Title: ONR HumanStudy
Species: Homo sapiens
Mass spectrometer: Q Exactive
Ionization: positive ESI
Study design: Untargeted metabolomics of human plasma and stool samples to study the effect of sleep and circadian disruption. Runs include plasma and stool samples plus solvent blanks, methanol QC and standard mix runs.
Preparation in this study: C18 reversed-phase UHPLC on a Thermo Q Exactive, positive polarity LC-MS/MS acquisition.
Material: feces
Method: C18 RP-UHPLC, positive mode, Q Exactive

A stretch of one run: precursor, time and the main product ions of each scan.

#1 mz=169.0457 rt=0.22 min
86.992 , 4 / 100.024 , 17 / 105.003 , 7 / 110.008 , 9 / 118.035 , 10 / 128.019 , 100 / 129.020 , 18 / 130.016 , 8 / 146.030 , 29 / 147.031 , 5 / 152.070 , 8 / 153.102 , 15

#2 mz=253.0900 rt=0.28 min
84.081 , 23 / 123.055 , 100 / 126.055 , 5 / 130.086 , 13

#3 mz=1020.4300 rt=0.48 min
85.028 , 32 / 97.028 , 56 / 113.060 , 17 / 117.055 , 4 / 127.039 , 10 / 143.070 , 100 / 144.074 , 8 / 145.049 , 9 / 155.070 , 8 / 185.081 , 17 / 203.091 , 28 / 221.102 , 17

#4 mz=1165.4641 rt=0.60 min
85.028 , 44 / 97.028 , 53 / 101.060 , 8 / 109.028 , 5 / 111.044 , 11 / 113.061 , 10 / 127.039 , 16 / 143.070 , 100 / 144.074 , 7 / 145.049 , 14 / 185.081 , 16 / 203.091 , 30 / 221.102 , 21 / 325.112 , 5

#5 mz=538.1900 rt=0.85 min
123.045 , 6 / 139.040 , 5 / 151.039 , 25 / 165.054 , 6 / 197.081 , 8 / 303.085 , 100 / 304.088 , 17

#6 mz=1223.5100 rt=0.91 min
85.028 , 29 / 97.028 , 49 / 113.060 , 18 / 117.056 , 5 / 127.039 , 10 / 143.070 , 100 / 144.076 , 6 / 145.050 , 8 / 155.070 , 6 / 185.081 , 22 / 203.092 , 30 / 221.102 , 12

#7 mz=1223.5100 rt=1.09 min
59.050 , 4 / 85.028 , 30 / 97.028 , 51 / 101.060 , 5 / 111.044 , 4 / 113.060 , 16 / 127.039 , 9 / 143.070 , 100 / 144.074 , 6 / 145.049 , 8 / 155.070 , 5 / 185.081 , 18 / 203.092 , 25 / 221.102 , 11

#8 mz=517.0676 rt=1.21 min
237.955 , 7 / 264.979 , 11 / 265.986 , 11 / 277.987 , 7 / 314.993 , 8 / 316.002 , 7 / 325.006 , 6 / 334.019 , 6 / 343.998 , 100 / 345.002 , 30 / 362.009 , 13 / 363.014 , 7 / 459.130 , 10 / 476.038 , 10

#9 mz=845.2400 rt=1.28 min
123.044 , 42 / 139.039 , 100 / 140.043 , 6 / 143.072 , 5 / 147.044 , 8 / 165.055 , 23 / 207.068 , 6 / 291.085 , 71 / 292.089 , 14

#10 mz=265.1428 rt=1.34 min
105.070 , 43 / 119.086 , 59 / 121.065 , 43 / 135.080 , 90 / 159.080 , 48 / 159.117 , 47 / 161.096 , 54 / 165.091 , 52 / 175.075 , 100 / 175.112 , 53 / 187.112 , 60 / 201.127 , 46 / 203.107 , 66 / 247.132 , 59

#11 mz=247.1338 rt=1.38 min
83.049 , 47 / 84.081 , 36 / 86.096 , 41 / 95.049 , 45 / 107.086 , 38 / 109.065 , 42 / 153.091 , 51 / 165.091 , 38 / 189.094 , 36 / 195.105 , 43 / 199.112 , 61 / 213.112 , 60 / 217.122 , 36 / 247.137 , 100

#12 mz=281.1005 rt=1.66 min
81.034 , 100 / 84.081 , 17 / 191.070 , 25 / 192.078 , 15 / 204.078 , 31 / 209.081 , 19 / 219.065 , 17 / 220.073 , 22 / 221.081 , 66 / 234.089 , 16 / 235.096 , 28 / 263.091 , 97 / 264.098 , 19 / 281.104 , 54
